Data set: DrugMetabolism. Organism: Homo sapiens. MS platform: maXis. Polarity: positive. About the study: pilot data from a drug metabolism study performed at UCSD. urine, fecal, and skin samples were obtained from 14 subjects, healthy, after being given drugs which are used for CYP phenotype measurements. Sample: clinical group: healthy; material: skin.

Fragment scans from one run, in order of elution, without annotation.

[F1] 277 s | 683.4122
strong (>30%): 683.4084
medium (5-30%): 133.0831 177.1103 680.9295 681.4309
weak (<5%): 85.0968 87.0390 89.0550 121.0614 124.0775 127.1435 131.0668 144.0745 146.0882 155.0961 165.0900 166.0878 175.0976 199.1240 221.1379 232.1271 243.1494 247.2049 248.2057 265.1630 291.2328 292.2353 309.1923 335.2575 365.1333 407.2045 451.2290 650.9045 672.4130 672.9217 680.4005

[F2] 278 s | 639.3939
strong (>30%): 89.0544 133.0829 177.1096 199.1233 221.1380 247.2050 291.2318 636.3733 636.8986 637.4049
medium (5-30%): 85.0966 87.0385 102.0630 121.0616 124.0773 127.1461 144.0757 146.0918 155.0979 165.0883 166.0879 168.1040 175.0961 188.1010 209.1144 210.1183 243.1536 265.1640 276.1575 287.1769 292.2364 309.1920 335.2559 451.2261 628.3926 628.8982

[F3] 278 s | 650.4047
strong (>30%): 89.0549 133.0826 144.0744 166.0898 177.1105 188.1015 210.1154 232.1284 247.2043 254.1414 291.2316 311.2016 407.2048 451.2285 495.2518 647.3681 647.8708 648.3723 650.4022
medium (5-30%): 85.0955 121.0598 127.1451 131.0678 221.1370 248.2074 276.1549 289.1882 311.7038 333.2138 337.1051 355.2288 355.7294 377.7445 539.2831 587.3345 587.8331

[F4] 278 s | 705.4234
strong (>30%): 705.4221
medium (5-30%): 133.0836 177.1094 365.1362 702.9445 703.4447
weak (<5%): 85.0947 87.0383 89.0547 102.0646 121.0625 124.0789 131.0670 144.0753 155.0997 165.0905 166.0885 175.0964 188.1039 199.1242 210.1147 221.1389 232.1304 243.1525 247.2053 265.1636 276.1522 291.2327 292.2317 366.1406 377.7462 407.2036 451.2295 672.4221 694.4337 702.4140

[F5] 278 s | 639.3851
strong (>30%): 639.3824
medium (5-30%): 177.1110 636.9036 637.4053
weak (<5%): 85.0957 87.0388 89.0549 121.0622 127.1453 131.0675 133.0832 134.0870 155.0977 165.0893 166.0886 175.0941 188.1053 199.1235 209.1179 210.1162 221.1376 232.1305 243.1509 247.2049 254.1429 265.1640 291.2315 311.2053 335.2601 451.2327 565.3212 606.3780 628.3895 628.8929 629.3932 636.3733

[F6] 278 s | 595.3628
strong (>30%): 595.3563
medium (5-30%): 133.0830 177.1106
weak (<5%): 85.0954 87.0396 89.0551 102.0622 121.0621 124.0777 127.1448 144.0748 146.0914 155.0968 165.0896 166.0886 199.1246 209.1163 210.1155 221.1384 232.1282 243.1507 247.2063 265.1631 291.2318 292.2343 333.2206 335.2594 451.2299 584.3661 584.8683 592.3493 592.8747 593.3742

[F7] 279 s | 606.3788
strong (>30%): 89.0544 133.0823 166.0885 177.1100 188.1041 210.1133 247.2068 254.1437 291.2311 333.2158 407.2027 451.2316 603.3502
medium (5-30%): 85.0950 121.0616 127.1446 144.0741 165.0888 221.1373 232.1308 248.2090 276.1582 289.1889 298.1665 311.2034 333.7160 355.2266 495.2589 543.3064 543.8112 581.3232 603.8456 604.3489 606.3749

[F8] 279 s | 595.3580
strong (>30%): 595.3564
medium (5-30%): 592.8760
weak (<5%): 85.0963 89.0545 102.0630 121.0610 124.0773 133.0823 144.0743 146.0918 155.0985 165.0897 166.0889 177.1108 188.1037 199.1232 209.1165 210.1187 221.1369 232.1253 243.1513 247.2055 265.1641 291.2308 292.2351 311.2028 495.2567 521.3036 584.3661 584.8686 592.3488 593.3745

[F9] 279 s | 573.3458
strong (>30%): 573.3437
medium (5-30%): 133.0831
weak (<5%): 85.0966 89.0550 102.0634 121.0617 124.0769 127.1444 144.0741 146.0921 155.0978 165.0894 177.1104 199.1233 209.1139 210.1157 221.1374 243.1493 247.2074 265.1664 291.2343 292.2332 451.2265 562.3565 562.8523 563.3623 570.3345 570.6664 570.8421 571.0081 571.3416 571.3653

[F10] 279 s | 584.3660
strong (>30%): 89.0548 133.0831 166.0879 177.1092 188.1028 210.1176 232.1284 247.2064 311.2043 451.2318 495.2572 521.2962 581.3306 581.8323 582.3270
medium (5-30%): 85.0959 121.0616 127.1437 144.0743 165.0909 209.1179 221.1387 267.1706 276.1577 289.1920 291.2309 333.2134 333.7216 355.2276 407.2044 408.2105 496.2584 559.3091 580.8419 582.8303 584.3710

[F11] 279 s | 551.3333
strong (>30%): 551.3300
medium (5-30%): 133.0830
weak (<5%): 80.0495 85.0959 89.0551 121.0604 124.0779 155.0956 165.0890 166.0886 177.1103 188.1003 199.1239 209.1208 210.1171 221.1390 243.1502 247.2057 265.1631 291.2316 477.2661 495.2629 540.3391 540.8452 548.3236 548.8268 549.3378

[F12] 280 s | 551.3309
strong (>30%): 551.3300
medium (5-30%): 133.0830
weak (<5%): 85.0969 87.0395 89.0547 102.0646 121.0618 124.0766 144.0733 155.0960 165.0887 177.1102 188.1001 199.1255 209.1159 210.1156 221.1375 243.1549 247.2069 254.1421 291.2300 451.2319 477.2717 540.3421 540.8387 548.3215 548.3853 548.8517 549.3536
